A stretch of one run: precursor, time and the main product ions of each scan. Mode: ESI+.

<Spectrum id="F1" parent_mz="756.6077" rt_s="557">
<peak_mz>184.0728 337.2410 355.2520 397.2917 416.3082 696.5858 700.6591 756.6061</peak_mz>
<RelativeIntensity>0.020 0.137 0.070 0.025 0.020 0.341 0.029 1.000</RelativeIntensity>
</Spectrum>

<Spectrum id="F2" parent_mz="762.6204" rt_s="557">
<peak_mz>184.0726 263.2370 463.3784 465.3940 467.4107 489.3946 491.4095 517.4262 519.4410 545.4560 547.4716 573.4885 575.5038 601.5200 680.6212 745.6348</peak_mz>
<RelativeIntensity>0.057 0.051 0.438 1.000 0.113 0.259 0.482 0.134 0.177 0.277 0.115 0.434 0.247 0.445 0.340 0.160</RelativeIntensity>
</Spectrum>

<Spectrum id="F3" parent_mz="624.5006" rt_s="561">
<peak_mz>83.0844 88.1139 495.2770 607.5959 607.6248 624.5079</peak_mz>
<RelativeIntensity>0.054 0.042 0.266 0.295 0.258 1.000</RelativeIntensity>
</Spectrum>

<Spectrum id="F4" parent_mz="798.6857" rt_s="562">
<peak_mz>161.1317 501.3932 525.3936 527.4092 575.5032</peak_mz>
<RelativeIntensity>0.076 0.249 0.337 0.045 1.000</RelativeIntensity>
</Spectrum>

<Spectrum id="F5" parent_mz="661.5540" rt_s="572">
<peak_mz>162.9443 293.2084 643.6011 643.6524 661.5502</peak_mz>
<RelativeIntensity>0.008 0.109 0.015 0.098 1.000</RelativeIntensity>
</Spectrum>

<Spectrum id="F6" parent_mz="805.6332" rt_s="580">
<peak_mz>184.0716 505.4181 507.4410 508.4426 519.4380 521.4598 523.5258 525.4450 533.4470 546.4648 551.4628 599.5060 605.5084 622.4894 746.4788 787.7604 788.6815 805.6266</peak_mz>
<RelativeIntensity>0.037 0.051 0.054 0.111 0.124 0.035 0.064 0.121 0.044 0.044 0.051 0.078 0.090 0.055 0.102 0.054 0.052 1.000</RelativeIntensity>
</Spectrum>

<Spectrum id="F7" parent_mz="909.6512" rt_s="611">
<peak_mz>264.2697 563.5009 564.5057 586.5901 587.5031 610.4828 623.5038 624.5011 627.5221 636.5019 650.5158 652.5318 851.7102 890.7142 891.7734 891.8365 892.7486 906.8560</peak_mz>
<RelativeIntensity>0.169 0.580 0.667 0.119 0.092 0.098 0.101 0.177 0.079 0.157 0.192 0.112 1.000 0.229 0.084 0.620 0.323 0.074</RelativeIntensity>
</Spectrum>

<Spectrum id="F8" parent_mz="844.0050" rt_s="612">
<peak_mz>184.0735 233.1916 523.4712 545.4583 547.4661 549.4858 551.5018 563.4979 571.4652 573.4827 575.5030 577.5193 589.5139 599.4993 601.5178 825.7197 827.7094 829.7296</peak_mz>
<RelativeIntensity>0.416 0.277 0.761 0.636 0.482 0.567 0.626 0.341 0.696 0.815 0.381 0.899 0.312 1.000 0.779 0.277 0.544 0.414</RelativeIntensity>
</Spectrum>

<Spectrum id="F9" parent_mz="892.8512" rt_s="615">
<peak_mz>88.1129 262.2524 264.2679 313.2731 392.3885 525.4688 575.5006 577.5177 599.5023 605.5495 610.5908 612.5068 612.6053 636.6324 837.7391 855.7401 874.8514 892.8450</peak_mz>
<RelativeIntensity>0.012 0.081 0.061 0.007 0.007 0.010 0.007 0.044 0.025 0.010 0.010 0.011 0.143 0.009 0.009 0.048 0.007 1.000</RelativeIntensity>
</Spectrum>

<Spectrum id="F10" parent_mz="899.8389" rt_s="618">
<peak_mz>339.2890 552.5051 575.5027 576.5061 577.5179 578.5215 598.4907 599.5027 600.5060 601.5182 602.5213 603.5339 604.5369 625.5185 626.5218 628.5363 864.7505 882.7615</peak_mz>
<RelativeIntensity>0.108 0.095 0.239 0.433 0.516 0.855 0.173 0.500 0.941 0.458 0.846 0.326 0.656 0.358 0.786 0.090 0.156 1.000</RelativeIntensity>
</Spectrum>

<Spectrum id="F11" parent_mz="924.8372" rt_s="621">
<peak_mz>203.1781 265.2515 269.2253 287.2359 295.2408 313.2534 339.2882 575.5016 577.5163 601.5170 603.5320 623.5006 625.5160 627.5317 651.5320 889.7598 907.7722 921.8144</peak_mz>
<RelativeIntensity>0.059 0.052 0.067 0.106 0.058 0.219 0.182 0.252 0.782 0.191 0.961 0.057 1.000 0.242 0.836 0.075 0.782 0.052</RelativeIntensity>
</Spectrum>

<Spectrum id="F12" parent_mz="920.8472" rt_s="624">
<peak_mz>88.1122 264.2683 265.2714 613.8911 614.8943 615.6249 615.8975 616.6310 616.9004 907.7649</peak_mz>
<RelativeIntensity>0.067 0.056 0.043 0.224 0.708 0.052 1.000 0.046 0.663 0.079</RelativeIntensity>
</Spectrum>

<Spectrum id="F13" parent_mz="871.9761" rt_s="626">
<peak_mz>264.2664 313.2820 525.4610 527.4827 545.4981 549.4934 551.5005 573.4875 575.5018 577.5204 598.4873 599.5012 601.5203 614.6057 837.7321 853.7681 855.7463 857.7585</peak_mz>
<RelativeIntensity>0.139 0.106 0.124 0.099 0.213 0.133 0.516 0.326 1.000 0.362 0.144 0.821 0.761 0.102 0.112 0.134 0.383 0.454</RelativeIntensity>
</Spectrum>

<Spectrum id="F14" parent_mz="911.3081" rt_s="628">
<peak_mz>578.5219 579.5255 604.5377 605.5402 606.8475 607.8547 608.8600 609.8651 610.8717 611.8776 612.8860 627.5336 628.5389 629.5397 655.5563 841.7267 893.7872 911.3088</peak_mz>
<RelativeIntensity>0.033 0.038 0.062 0.049 0.184 0.206 0.215 0.170 0.106 0.083 0.054 0.058 0.150 0.162 0.039 0.082 0.163 1.000</RelativeIntensity>
</Spectrum>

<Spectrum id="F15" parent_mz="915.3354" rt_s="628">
<peak_mz>602.5193 609.8652 610.8721 611.8777 612.8847 613.8902 615.5317 616.5388 618.5535 634.6478 635.6534 897.8793 898.7885 915.3338</peak_mz>
<RelativeIntensity>0.023 0.031 0.363 0.399 0.225 0.082 0.021 0.031 0.025 0.019 0.023 0.025 0.019 1.000</RelativeIntensity>
</Spectrum>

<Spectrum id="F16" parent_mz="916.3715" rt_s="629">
<peak_mz>610.8719 611.8778 612.8853 613.8914</peak_mz>
<RelativeIntensity>0.084 1.000 0.896 0.339</RelativeIntensity>
</Spectrum>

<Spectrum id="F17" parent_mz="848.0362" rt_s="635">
<peak_mz>263.2385 547.4737 549.4875 550.4946 551.5029 565.5257 573.4898 574.4912 575.5034 576.5104 577.5203 602.5195 603.5352</peak_mz>
<RelativeIntensity>0.053 0.082 0.443 0.088 0.443 0.072 0.078 0.075 1.000 0.046 0.344 0.047 0.110</RelativeIntensity>
</Spectrum>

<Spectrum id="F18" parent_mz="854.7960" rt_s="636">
<peak_mz>551.5020 552.5051 553.5090 554.5129 555.5138 577.5194 578.5229 579.5250 580.5280 581.5328 583.5469 599.5012 607.5536 608.5688 854.7974</peak_mz>
<RelativeIntensity>0.028 0.065 0.130 0.159 0.075 0.014 0.066 0.196 0.275 0.208 0.011 0.012 0.012 0.011 1.000</RelativeIntensity>
</Spectrum>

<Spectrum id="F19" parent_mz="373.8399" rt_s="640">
<peak_mz>119.0858 134.1003 135.1152 136.1147 137.1257 145.0982 146.1039 147.1128 148.1165 149.1200 162.1338 163.1422 176.1506 177.1532 190.1656 202.1564 258.2274 356.9410</peak_mz>
<RelativeIntensity>0.595 0.437 0.824 0.541 0.511 0.263 0.264 0.992 1.000 0.566 0.555 0.209 0.217 0.363 0.226 0.465 0.263 0.412</RelativeIntensity>
</Spectrum>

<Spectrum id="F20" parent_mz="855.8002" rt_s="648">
<peak_mz>551.5038 552.5052 553.5079 554.5129 579.5339 580.5361 581.5389 582.5417 599.4946 855.8091</peak_mz>
<RelativeIntensity>0.029 0.106 0.216 0.141 0.032 0.167 0.319 0.327 0.024 1.000</RelativeIntensity>
</Spectrum>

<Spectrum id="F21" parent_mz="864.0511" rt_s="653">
<peak_mz>563.5015 563.5344 564.5060 564.5386 565.5151 566.5256 575.5020 576.5080 577.5159 578.5223 579.5292 589.5511 590.5190 590.5571 591.5330 592.5384 605.5475 846.7889</peak_mz>
<RelativeIntensity>0.468 0.242 0.117 0.580 0.309 0.118 0.095 0.136 0.431 0.232 0.388 0.272 0.174 0.618 1.000 0.097 0.113 0.139</RelativeIntensity>
</Spectrum>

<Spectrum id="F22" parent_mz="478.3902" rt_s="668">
<peak_mz>88.1126 149.0224 478.3875</peak_mz>
<RelativeIntensity>1.000 0.120 0.203</RelativeIntensity>
</Spectrum>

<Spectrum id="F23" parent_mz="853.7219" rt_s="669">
<peak_mz>551.5020 552.5050 579.5341 580.5367 853.7246</peak_mz>
<RelativeIntensity>0.187 0.348 0.295 0.675 1.000</RelativeIntensity>
</Spectrum>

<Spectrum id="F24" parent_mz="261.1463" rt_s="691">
<peak_mz>98.9751 99.9789 116.9853 140.0030 140.9592 140.9793 141.0040 141.0376 158.9966 159.0346 159.9659 160.0356 178.0497 200.0552 200.9925 201.0605 242.9703</peak_mz>
<RelativeIntensity>1.000 0.171 0.054 0.343 0.059 0.059 0.141 0.045 0.105 0.337 0.063 0.206 0.056 0.106 0.053 0.118 0.344</RelativeIntensity>
</Spectrum>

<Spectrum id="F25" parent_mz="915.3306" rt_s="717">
<peak_mz>609.8647 610.8691 611.8765 612.8827 613.8896 614.8990 830.7268 855.7365 857.7473 915.3282</peak_mz>
<RelativeIntensity>0.026 0.291 0.295 0.194 0.057 0.016 0.098 0.025 0.032 1.000</RelativeIntensity>
</Spectrum>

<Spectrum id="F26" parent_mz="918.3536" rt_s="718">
<peak_mz>612.8840 613.8898 614.8929 918.3505</peak_mz>
<RelativeIntensity>0.074 0.854 0.079 1.000</RelativeIntensity>
</Spectrum>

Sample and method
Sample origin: Homo sapiens
Study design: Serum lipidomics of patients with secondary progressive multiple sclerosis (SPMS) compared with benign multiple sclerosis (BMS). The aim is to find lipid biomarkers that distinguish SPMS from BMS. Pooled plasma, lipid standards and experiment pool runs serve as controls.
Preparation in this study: Serum lipid extraction.
Clinical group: benign multiple sclerosis
Material: serum
Method: LC-QTOF positive mode
Dataset: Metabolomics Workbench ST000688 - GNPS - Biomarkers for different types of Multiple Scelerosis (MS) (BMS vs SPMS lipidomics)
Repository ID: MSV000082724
